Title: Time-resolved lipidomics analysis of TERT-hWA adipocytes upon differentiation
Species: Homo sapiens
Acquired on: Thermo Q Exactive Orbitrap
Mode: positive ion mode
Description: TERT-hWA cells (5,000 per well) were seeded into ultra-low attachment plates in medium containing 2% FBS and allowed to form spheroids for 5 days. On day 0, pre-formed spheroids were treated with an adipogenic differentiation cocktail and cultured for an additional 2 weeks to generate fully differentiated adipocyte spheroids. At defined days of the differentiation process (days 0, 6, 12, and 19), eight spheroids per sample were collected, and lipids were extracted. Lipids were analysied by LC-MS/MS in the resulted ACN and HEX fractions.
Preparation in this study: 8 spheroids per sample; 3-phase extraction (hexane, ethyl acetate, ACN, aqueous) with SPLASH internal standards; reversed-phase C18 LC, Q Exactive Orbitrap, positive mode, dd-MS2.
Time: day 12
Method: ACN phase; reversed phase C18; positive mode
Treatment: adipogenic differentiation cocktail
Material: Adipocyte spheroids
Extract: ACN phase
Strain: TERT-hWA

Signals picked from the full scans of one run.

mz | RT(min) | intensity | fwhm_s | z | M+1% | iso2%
352.234 | 21.06 | 5.0e4 | 42 | - | - | -
328.248 | 21.10 | 5.8e4 | 42 | - | - | -
369.298 | 21.10 | 5.2e4 | 53 | - | - | -
322.296 | 21.10 | 4.4e4 | 21 | - | - | -
557.864 | 21.10 | 4.3e4 | 21 | - | - | -
803.544 | 21.10 | 4.1e4 | 24 | - | - | -
252.051 | 21.10 | 3.7e4 | 24 | - | - | -
446.888 | 21.14 | 8.2e4 | 917 | - | - | -
341.267 | 21.14 | 4.3e4 | 32 | - | - | -
318.119 | 21.19 | 4.6e4 | 24 | - | - | -
349.237 | 21.19 | 3.9e4 | 24 | - | - | -
413.323 | 21.23 | 4.0e4 | 42 | - | - | -
321.206 | 21.28 | 5.4e4 | 114 | - | - | -
379.253 | 21.28 | 5.3e4 | 138 | - | - | -
283.973 | 21.28 | 4.7e4 | 24 | - | - | -
625.850 | 21.28 | 4.2e4 | 27 | - | - | -
651.867 | 21.32 | 1.1e5 | 849 | - | - | -
886.769 | 21.32 | 6.4e4 | 770 | - | - | -
672.526 | 21.32 | 5.2e4 | 53 | - | - | -
562.521 | 21.32 | 4.7e4 | 24 | - | - | -
701.409 | 21.32 | 4.4e4 | 42 | - | - | -
334.295 | 21.32 | 4.1e4 | 19 | - | - | -
439.872 | 21.32 | 4.0e4 | 16 | - | - | -
263.082 | 21.37 | 5.1e4 | 119 | - | - | -
828.811 | 21.41 | 1.5e5 | 844 | - | - | -
684.804 | 21.41 | 8.5e4 | 870 | - | - | -
830.808 | 21.41 | 5.2e4 | 536 | - | - | -
694.833 | 21.45 | 9.7e4 | 871 | - | - | -
635.880 | 21.45 | 5.5e4 | 431 | - | - | -
638.657 | 21.45 | 3.8e4 | 37 | - | - | -
378.901 | 21.50 | 9.4e4 | 949 | - | - | -
274.171 | 21.50 | 6.1e4 | 506 | - | - | -
283.175 | 21.50 | 5.6e4 | 178 | - | - | -
628.194 | 21.50 | 5.5e4 | 45 | - | - | -
357.204 | 21.50 | 4.8e4 | 80 | - | - | -
896.798 | 21.54 | 1.1e5 | 847 | - | - | -
923.747 | 21.54 | 7.8e4 | 16 | - | - | -
810.753 | 21.54 | 7.1e4 | 50 | - | - | -
462.147 | 21.54 | 6.7e4 | 170 | - | - | -
273.139 | 21.54 | 5.0e4 | 42 | - | - | -
489.877 | 21.54 | 5.0e4 | 32 | - | - | -
391.258 | 21.54 | 4.0e4 | 24 | - | - | -
431.918 | 21.59 | 1.1e5 | 900 | - | - | -
261.131 | 21.59 | 6.8e4 | 633 | - | - | -
385.293 | 21.59 | 5.5e4 | 58 | - | - | -
258.207 | 21.59 | 4.9e4 | 643 | - | - | -
815.710 | 21.59 | 4.4e4 | 11 | - | - | -
897.731 | 21.63 | 1.0e5 | 11 | - | - | -
762.821 | 21.63 | 8.1e4 | 895 | - | - | -
567.893 | 21.63 | 7.3e4 | 834 | - | - | -
295.190 | 21.63 | 5.2e4 | 98 | - | - | -
322.223 | 21.63 | 4.4e4 | 37 | - | - | -
332.916 | 21.67 | 5.8e4 | 130 | - | - | -
560.424 | 21.72 | 5.2e4 | 66 | - | - | -
613.184 | 21.72 | 4.6e4 | 13 | - | - | -
563.371 | 21.72 | 4.4e4 | 26 | - | - | -
272.222 | 21.76 | 6.2e4 | 809 | - | - | -
709.826 | 21.81 | 8.2e4 | 887 | - | - | -
850.786 | 21.85 | 1.5e5 | 19 | 1 | 57 | -
818.782 | 21.85 | 7.9e4 | 870 | - | - | -
351.178 | 21.85 | 5.5e4 | 170 | - | - | -
601.472 | 21.85 | 4.7e4 | 29 | - | - | -
688.522 | 21.85 | 3.8e4 | 11 | - | - | -
538.164 | 21.90 | 5.5e4 | 103 | - | - | -
253.105 | 21.90 | 5.3e4 | 132 | - | - | -
439.872 | 21.90 | 5.2e4 | 24 | - | - | -
448.351 | 21.90 | 5.0e4 | 111 | - | - | -
697.850 | 21.90 | 4.9e4 | 24 | - | - | -
286.274 | 21.90 | 4.9e4 | 24 | - | - | -
625.850 | 21.90 | 4.5e4 | 58 | - | - | -
787.842 | 21.94 | 7.0e4 | 791 | - | - | -
265.105 | 21.94 | 5.2e4 | 48 | - | - | -
495.834 | 21.94 | 5.1e4 | 93 | - | - | -
289.141 | 21.94 | 4.8e4 | 32 | - | - | -
252.217 | 21.94 | 4.5e4 | 24 | - | - | -
256.155 | 21.98 | 5.2e4 | 19 | - | - | -
357.204 | 21.98 | 5.0e4 | 79 | - | - | -
289.178 | 21.98 | 4.7e4 | 29 | - | - | -
291.193 | 21.98 | 4.7e4 | 42 | - | - | -
344.186 | 21.98 | 4.6e4 | 37 | - | - | -
346.032 | 22.03 | 5.2e4 | 209 | - | - | -
352.234 | 22.03 | 5.0e4 | 29 | - | - | -
464.293 | 22.03 | 5.0e4 | 101 | - | - | -
267.232 | 22.03 | 4.6e4 | 29 | - | - | -
803.544 | 22.03 | 4.3e4 | 26 | - | - | -
384.347 | 22.03 | 4.2e4 | 21 | - | - | -
558.858 | 22.07 | 1.5e5 | 953 | - | - | -
326.254 | 22.07 | 4.8e4 | 199 | - | - | -
824.769 | 22.12 | 6.4e4 | 11 | - | - | -
829.726 | 22.12 | 5.9e4 | 11 | - | - | -
562.521 | 22.12 | 5.1e4 | 40 | - | - | -
563.822 | 22.12 | 5.0e4 | 77 | - | - | -
371.885 | 22.12 | 4.6e4 | 37 | - | - | -
349.237 | 22.12 | 4.5e4 | 40 | - | - | -
258.207 | 22.12 | 4.5e4 | 11 | - | - | -
845.800 | 22.16 | 5.2e4 | 42 | - | - | -
348.202 | 22.16 | 5.0e4 | 72 | - | - | -
468.890 | 22.16 | 4.3e4 | 34 | - | - | -
273.139 | 22.16 | 4.1e4 | 29 | - | - | -
408.231 | 22.21 | 4.2e4 | 13 | - | - | -
330.264 | 22.25 | 4.0e4 | 45 | - | - | -
499.905 | 22.29 | 9.8e4 | 916 | - | - | -
272.259 | 22.29 | 5.5e4 | 138 | - | - | -
538.146 | 22.29 | 5.2e4 | 19 | - | - | -
252.051 | 22.29 | 4.6e4 | 16 | - | - | -
392.229 | 22.29 | 4.6e4 | 72 | - | - | -
555.177 | 22.34 | 4.2e4 | 16 | - | - | -
305.172 | 22.38 | 5.1e4 | 72 | - | - | -
665.461 | 22.38 | 4.1e4 | 45 | - | - | -
257.175 | 22.38 | 4.0e4 | 24 | - | - | -
504.361 | 22.43 | 5.2e4 | 37 | - | - | -
830.809 | 22.47 | 5.0e4 | 64 | - | - | -
457.350 | 22.47 | 4.3e4 | 21 | - | - | -
301.163 | 22.51 | 5.7e4 | 111 | - | - | -
316.212 | 22.56 | 5.3e4 | 56 | - | - | -
295.943 | 22.56 | 5.1e4 | 418 | - | - | -
276.145 | 22.56 | 4.8e4 | 24 | - | - | -
489.877 | 22.56 | 4.7e4 | 71 | - | - | -
319.285 | 22.56 | 4.5e4 | 61 | - | - | -
606.788 | 22.56 | 4.5e4 | 26 | - | - | -
616.816 | 22.60 | 1.1e5 | 846 | - | - | -
420.260 | 22.60 | 5.3e4 | 74 | - | - | -
253.121 | 22.60 | 3.9e4 | 24 | - | - | -
463.132 | 22.65 | 4.9e4 | 64 | - | - | -
352.234 | 22.65 | 4.4e4 | 42 | - | - | -
402.358 | 22.73 | 4.9e4 | 61 | - | - | -
271.227 | 22.78 | 5.9e4 | 340 | - | - | -
750.559 | 22.78 | 5.5e4 | 50 | - | - | -
351.178 | 22.78 | 5.4e4 | 32 | - | - | -
279.180 | 22.78 | 5.1e4 | 53 | - | - | -
377.269 | 22.78 | 4.9e4 | 109 | - | - | -
409.272 | 22.78 | 4.7e4 | 53 | - | - | -
439.872 | 22.78 | 4.7e4 | 50 | - | - | -
427.246 | 22.78 | 4.5e4 | 106 | - | - | -
601.472 | 22.82 | 4.8e4 | 109 | - | - | -
334.295 | 22.82 | 4.7e4 | 45 | - | - | -
672.526 | 22.82 | 4.6e4 | 61 | - | - | -
631.809 | 22.82 | 4.5e4 | 19 | - | - | -
507.860 | 22.82 | 4.2e4 | 45 | - | - | -
306.264 | 22.82 | 3.8e4 | 37 | - | - | -
904.833 | 22.87 | 8.7e4 | 40 | 1 | 75 | -
909.789 | 22.91 | 7.3e4 | 34 | 1 | 69 | -
289.141 | 22.91 | 4.2e4 | 32 | - | - | -
258.207 | 22.95 | 5.7e4 | 58 | - | - | -
391.258 | 22.95 | 4.0e4 | 79 | - | - | -
252.217 | 23.00 | 4.3e4 | 48 | - | - | -
291.194 | 23.00 | 4.0e4 | 29 | - | - | -
353.230 | 23.00 | 3.8e4 | 24 | - | - | -
628.194 | 23.04 | 5.1e4 | 74 | - | - | -
457.350 | 23.09 | 5.1e4 | 29 | - | - | -
420.260 | 23.09 | 5.0e4 | 16 | - | - | -
286.274 | 23.13 | 4.7e4 | 29 | - | - | -
322.223 | 23.13 | 4.6e4 | 40 | - | - | -
557.864 | 23.13 | 4.4e4 | 26 | - | - | -
514.876 | 23.22 | 5.1e4 | 69 | - | - | -
286.165 | 23.22 | 4.6e4 | 77 | - | - | -
267.232 | 23.22 | 4.4e4 | 34 | - | - | -
369.298 | 23.22 | 4.4e4 | 16 | - | - | -
334.332 | 23.26 | 6.8e4 | 212 | - | - | -
273.139 | 23.26 | 4.2e4 | 13 | - | - | -
702.537 | 23.31 | 5.9e4 | 196 | - | - | -
464.293 | 23.31 | 4.7e4 | 32 | - | - | -
693.836 | 23.31 | 4.4e4 | 26 | - | - | -
830.809 | 23.31 | 4.3e4 | 29 | - | - | -
363.930 | 23.35 | 1.1e5 | 916 | - | - | -
625.850 | 23.35 | 4.2e4 | 37 | - | - | -
285.243 | 23.40 | 6.4e4 | 332 | - | - | -
265.105 | 23.40 | 6.0e4 | 58 | - | - | -
283.175 | 23.40 | 5.8e4 | 122 | - | - | -
719.855 | 23.44 | 8.7e4 | 854 | - | - | -
432.919 | 23.44 | 4.8e4 | 42 | - | - | -
845.800 | 23.44 | 4.1e4 | 45 | - | - | -
297.279 | 23.48 | 5.3e4 | 26 | - | - | -
380.228 | 23.53 | 5.2e4 | 19 | - | - | -
833.242 | 23.53 | 4.6e4 | 42 | - | - | -
665.460 | 23.53 | 4.1e4 | 24 | - | - | -
305.172 | 23.57 | 5.2e4 | 13 | - | - | -
374.327 | 23.57 | 4.9e4 | 13 | - | - | -
367.210 | 23.57 | 4.4e4 | 50 | - | - | -
538.800 | 23.62 | 5.9e4 | 148 | - | - | -
274.188 | 23.62 | 5.5e4 | 223 | - | - | -
267.269 | 23.62 | 5.2e4 | 122 | - | - | -
322.295 | 23.62 | 5.1e4 | 50 | - | - | -
304.212 | 23.66 | 5.4e4 | 42 | - | - | -
407.279 | 23.66 | 4.9e4 | 124 | - | - | -
613.184 | 23.66 | 4.9e4 | 48 | - | - | -
330.264 | 23.66 | 4.7e4 | 48 | - | - | -
276.145 | 23.66 | 4.6e4 | 40 | - | - | -
604.790 | 23.70 | 5.3e4 | 130 | - | - | -
326.254 | 23.70 | 5.1e4 | 119 | - | - | -
257.211 | 23.70 | 5.0e4 | 29 | - | - | -
368.292 | 23.75 | 6.8e4 | 249 | - | - | -
300.181 | 23.75 | 6.0e4 | 220 | - | - | -
427.246 | 23.75 | 5.6e4 | 32 | - | - | -
344.035 | 23.75 | 5.4e4 | 175 | - | - | -
258.207 | 23.75 | 5.2e4 | 114 | - | - | -
384.347 | 23.75 | 4.8e4 | 34 | - | - | -
307.152 | 23.75 | 4.6e4 | 66 | - | - | -
276.181 | 23.79 | 6.7e4 | 708 | - | - | -
355.173 | 23.79 | 4.8e4 | 48 | - | - | -
291.194 | 23.79 | 4.4e4 | 27 | - | - | -
334.223 | 23.79 | 4.4e4 | 24 | - | - | -
310.200 | 23.88 | 6.4e4 | 349 | - | - | -
420.260 | 23.88 | 6.1e4 | 138 | - | - | -
1032.773 | 23.88 | 5.1e4 | 40 | - | - | -
291.157 | 23.88 | 4.9e4 | 87 | - | - | -
628.194 | 23.88 | 4.8e4 | 42 | - | - | -
974.815 | 23.92 | 6.4e4 | 48 | - | - | -
538.146 | 23.92 | 5.1e4 | 93 | - | - | -
507.860 | 23.92 | 4.9e4 | 90 | - | - | -
339.178 | 23.92 | 4.3e4 | 19 | - | - | -
405.264 | 23.92 | 4.2e4 | 24 | - | - | -
309.284 | 23.97 | 5.7e4 | 391 | - | - | -
462.147 | 23.97 | 5.6e4 | 48 | - | - | -
377.269 | 24.01 | 4.8e4 | 56 | - | - | -
602.850 | 24.06 | 4.4e4 | 21 | - | - | -
456.230 | 24.10 | 5.6e4 | 103 | - | - | -
359.859 | 24.15 | 5.1e4 | 48 | - | - | -
402.358 | 24.15 | 4.0e4 | 13 | - | - | -
348.202 | 24.19 | 5.0e4 | 98 | - | - | -
341.267 | 24.19 | 4.8e4 | 64 | - | - | -
406.280 | 24.23 | 5.0e4 | 58 | - | - | -
267.232 | 24.28 | 5.7e4 | 11 | - | - | -
286.165 | 24.28 | 4.7e4 | 53 | - | - | -
322.296 | 24.28 | 4.5e4 | 56 | - | - | -
355.282 | 24.32 | 7.8e4 | 528 | - | - | -
441.211 | 24.32 | 6.1e4 | 40 | - | - | -
341.094 | 24.32 | 5.6e4 | 124 | - | - | -
439.872 | 24.32 | 5.2e4 | 48 | - | - | -
585.477 | 24.32 | 5.1e4 | 48 | - | - | -
400.297 | 24.37 | 5.3e4 | 58 | - | - | -
625.850 | 24.37 | 5.0e4 | 29 | - | - | -
263.082 | 24.37 | 5.0e4 | 40 | - | - | -
327.382 | 24.41 | 5.7e4 | 283 | - | - | -
329.230 | 24.41 | 5.5e4 | 140 | - | - | -
432.919 | 24.41 | 4.8e4 | 26 | - | - | -
641.838 | 24.45 | 9.5e4 | 899 | - | - | -
413.323 | 24.45 | 4.7e4 | 19 | - | - | -
385.293 | 24.50 | 5.6e4 | 37 | - | - | -
289.178 | 24.50 | 5.3e4 | 143 | - | - | -
274.171 | 24.54 | 6.0e4 | 172 | - | - | -
276.145 | 24.54 | 4.9e4 | 45 | - | - | -
514.876 | 24.59 | 5.2e4 | 56 | - | - | -
563.822 | 24.63 | 5.7e4 | 130 | - | - | -
427.246 | 24.63 | 5.3e4 | 109 | - | - | -
672.526 | 24.63 | 5.0e4 | 85 | - | - | -
300.254 | 24.63 | 5.0e4 | 116 | - | - | -
328.248 | 24.63 | 4.6e4 | 32 | - | - | -
305.245 | 24.68 | 8.5e4 | 680 | - | - | -
635.880 | 24.68 | 4.8e4 | 32 | - | - | -
369.298 | 24.68 | 4.8e4 | 24 | - | - | -
604.791 | 24.68 | 4.2e4 | 29 | - | - | -
291.194 | 24.72 | 5.1e4 | 45 | - | - | -
273.139 | 24.72 | 4.3e4 | 26 | - | - | -
306.243 | 24.76 | 6.6e4 | 455 | - | - | -
777.813 | 24.76 | 6.6e4 | 742 | - | - | -
556.944 | 24.76 | 5.9e4 | 85 | - | - | -
682.807 | 24.81 | 1.4e5 | 913 | - | - | -
513.372 | 24.81 | 8.5e4 | 562 | - | - | -
305.172 | 24.81 | 5.2e4 | 66 | - | - | -
307.304 | 24.81 | 5.0e4 | 29 | - | - | -
355.173 | 24.81 | 4.5e4 | 34 | - | - | -
387.136 | 24.81 | 4.3e4 | 26 | - | - | -
276.262 | 24.81 | 4.1e4 | 29 | - | - | -
631.810 | 24.85 | 4.6e4 | 42 | - | - | -
295.943 | 24.90 | 5.6e4 | 26 | - | - | -
421.889 | 24.90 | 4.5e4 | 50 | - | - | -
548.829 | 24.94 | 1.2e5 | 939 | - | - | -
351.178 | 24.94 | 6.2e4 | 228 | - | - | -
429.319 | 24.94 | 5.7e4 | 116 | - | - | -
974.815 | 24.94 | 5.6e4 | 37 | - | - | -
830.808 | 24.94 | 4.8e4 | 26 | - | - | -
560.423 | 24.94 | 4.7e4 | 16 | - | - | -
267.232 | 24.98 | 5.3e4 | 24 | - | - | -
374.327 | 24.98 | 4.6e4 | 29 | - | - | -
353.230 | 24.98 | 4.6e4 | 85 | - | - | -
283.973 | 24.98 | 4.2e4 | 32 | - | - | -
463.131 | 25.03 | 5.5e4 | 119 | - | - | -
464.294 | 25.12 | 6.3e4 | 106 | - | - | -
339.178 | 25.12 | 5.1e4 | 79 | - | - | -
272.259 | 25.12 | 5.0e4 | 66 | - | - | -
380.228 | 25.12 | 4.7e4 | 40 | - | - | -
322.223 | 25.16 | 4.5e4 | 16 | - | - | -
257.211 | 25.16 | 4.4e4 | 16 | - | - | -
407.280 | 25.16 | 4.4e4 | 21 | - | - | -
672.526 | 25.21 | 5.5e4 | 29 | - | - | -
601.472 | 25.21 | 5.4e4 | 40 | - | - | -
555.466 | 25.21 | 4.5e4 | 21 | - | - | -
304.212 | 25.21 | 4.1e4 | 45 | - | - | -
278.269 | 25.25 | 7.3e4 | 734 | - | - | -
402.358 | 25.25 | 5.9e4 | 69 | - | - | -
334.295 | 25.25 | 5.0e4 | 53 | - | - | -
263.082 | 25.25 | 4.4e4 | 24 | - | - | -
324.275 | 25.29 | 1.4e5 | 965 | - | - | -
462.147 | 25.29 | 5.5e4 | 16 | - | - | -
267.269 | 25.29 | 4.5e4 | 21 | - | - | -
261.131 | 25.34 | 6.6e4 | 180 | - | - | -
311.295 | 25.34 | 5.0e4 | 79 | - | - | -
357.204 | 25.34 | 4.9e4 | 21 | - | - | -
604.791 | 25.38 | 5.6e4 | 26 | - | - | -
291.157 | 25.43 | 5.6e4 | 34 | - | - | -
563.822 | 25.47 | 5.3e4 | 53 | - | - | -
291.194 | 25.47 | 4.7e4 | 26 | - | - | -
478.927 | 25.47 | 4.5e4 | 40 | - | - | -
538.800 | 25.51 | 5.8e4 | 87 | - | - | -
328.248 | 25.51 | 5.6e4 | 61 | - | - | -
384.208 | 25.60 | 1.6e5 | 1056 | - | - | -
369.298 | 25.60 | 5.8e4 | 34 | - | - | -
281.211 | 25.60 | 5.2e4 | 45 | - | - | -
297.206 | 25.60 | 4.8e4 | 37 | - | - | -
257.211 | 25.60 | 4.0e4 | 18 | - | - | -
407.280 | 25.65 | 5.4e4 | 26 | - | - | -
355.173 | 25.65 | 5.1e4 | 29 | - | - | -
555.466 | 25.65 | 5.1e4 | 24 | - | - | -
322.223 | 25.65 | 5.0e4 | 21 | - | - | -
279.194 | 25.65 | 4.8e4 | 13 | - | - | -
638.657 | 25.65 | 4.7e4 | 19 | - | - | -
488.956 | 25.69 | 8.8e4 | 571 | - | - | -
665.461 | 25.69 | 6.2e4 | 122 | - | - | -
568.325 | 25.69 | 4.6e4 | 29 | - | - | -
256.155 | 25.69 | 4.6e4 | 19 | - | - | -
329.211 | 25.69 | 4.3e4 | 13 | - | - | -
330.264 | 25.73 | 5.5e4 | 82 | - | - | -
429.319 | 25.73 | 5.4e4 | 32 | - | - | -
377.269 | 25.73 | 5.4e4 | 64 | - | - | -
672.527 | 25.73 | 5.1e4 | 26 | - | - | -
409.918 | 25.73 | 4.6e4 | 53 | - | - | -
303.985 | 25.78 | 5.8e4 | 64 | - | - | -
276.145 | 25.78 | 5.3e4 | 21 | - | - | -
346.032 | 25.78 | 5.2e4 | 26 | - | - | -
252.217 | 25.78 | 4.7e4 | 82 | - | - | -
399.250 | 25.82 | 6.4e4 | 307 | - | - | -
300.114 | 25.82 | 5.1e4 | 45 | - | - | -
604.791 | 25.91 | 5.8e4 | 24 | - | - | -
326.254 | 25.91 | 5.4e4 | 42 | - | - | -
585.477 | 25.91 | 5.1e4 | 45 | - | - | -
291.194 | 25.91 | 4.2e4 | 18 | - | - | -
253.105 | 25.96 | 6.1e4 | 143 | - | - | -
536.803 | 25.96 | 6.0e4 | 386 | - | - | -
319.284 | 26.00 | 6.5e4 | 264 | - | - | -
325.221 | 26.00 | 5.0e4 | 40 | - | - | -
556.944 | 26.04 | 4.5e4 | 29 | - | - | -
336.238 | 26.09 | 5.5e4 | 32 | - | - | -
429.844 | 26.09 | 4.8e4 | 24 | - | - | -
300.181 | 26.13 | 6.5e4 | 285 | - | - | -
288.217 | 26.17 | 6.4e4 | 85 | - | - | -
276.145 | 26.17 | 4.5e4 | 21 | - | - | -
680.867 | 26.22 | 7.2e4 | 154 | - | - | -
258.207 | 26.22 | 4.4e4 | 24 | - | - | -
344.035 | 26.26 | 6.0e4 | 122 | - | - | -
606.788 | 26.26 | 5.1e4 | 37 | - | - | -
359.859 | 26.26 | 4.8e4 | 82 | - | - | -
421.889 | 26.26 | 4.6e4 | 26 | - | - | -
478.927 | 26.31 | 5.1e4 | 45 | - | - | -
297.206 | 26.31 | 5.0e4 | 24 | - | - | -
638.657 | 26.31 | 4.9e4 | 29 | - | - | -
277.215 | 26.31 | 3.9e4 | 21 | - | - | -
353.230 | 26.35 | 4.6e4 | 18 | - | - | -
477.333 | 26.40 | 6.2e4 | 161 | - | - | -
353.194 | 26.40 | 5.6e4 | 318 | - | - | -
659.514 | 26.40 | 4.7e4 | 19 | - | - | -
369.297 | 26.40 | 4.7e4 | 19 | - | - | -
334.295 | 26.40 | 4.7e4 | 24 | - | - | -
560.424 | 26.40 | 4.5e4 | 45 | - | - | -
280.176 | 26.48 | 4.6e4 | 26 | - | - | -
357.204 | 26.53 | 5.6e4 | 16 | - | - | -
305.172 | 26.53 | 5.2e4 | 61 | - | - | -
462.147 | 26.53 | 4.8e4 | 16 | - | - | -
422.290 | 26.57 | 9.3e4 | 587 | - | - | -
563.822 | 26.57 | 5.5e4 | 32 | - | - | -
670.838 | 26.62 | 6.5e4 | 61 | - | - | -
371.885 | 26.62 | 4.5e4 | 19 | - | - | -
400.828 | 26.66 | 8.7e4 | 768 | - | - | -
267.269 | 26.66 | 5.2e4 | 13 | - | - | -
604.791 | 26.66 | 4.7e4 | 26 | - | - | -
538.146 | 26.70 | 6.5e4 | 172 | - | - | -
405.264 | 26.70 | 6.0e4 | 16 | - | - | -
360.202 | 26.70 | 5.7e4 | 24 | - | - | -
327.382 | 26.75 | 5.1e4 | 21 | - | - | -
356.279 | 26.84 | 1.5e5 | 622 | - | - | -
409.373 | 26.84 | 8.9e4 | 970 | - | - | -
309.284 | 26.84 | 7.5e4 | 492 | - | - | -
456.230 | 26.84 | 5.2e4 | 71 | - | - | -
257.211 | 26.84 | 5.0e4 | 71 | - | - | -
290.277 | 26.84 | 4.9e4 | 32 | - | - | -
329.211 | 26.84 | 4.6e4 | 37 | - | - | -
268.212 | 26.88 | 1.1e5 | 1090 | - | - | -
265.105 | 26.88 | 6.1e4 | 233 | - | - | -
531.478 | 26.92 | 8.3e4 | 378 | - | - | -
368.292 | 26.92 | 8.3e4 | 450 | - | - | -
562.521 | 26.92 | 7.8e4 | 484 | - | - | -
402.358 | 26.92 | 5.9e4 | 69 | - | - | -
369.297 | 26.92 | 5.8e4 | 37 | - | - | -
344.207 | 26.92 | 5.4e4 | 32 | - | - | -
322.296 | 26.92 | 5.1e4 | 55 | - | - | -
329.231 | 26.92 | 4.5e4 | 32 | - | - | -
359.859 | 26.97 | 7.5e4 | 299 | - | - | -
258.170 | 26.97 | 6.8e4 | 937 | - | - | -
774.274 | 26.97 | 6.5e4 | 201 | - | - | -
353.194 | 26.97 | 5.1e4 | 21 | - | - | -
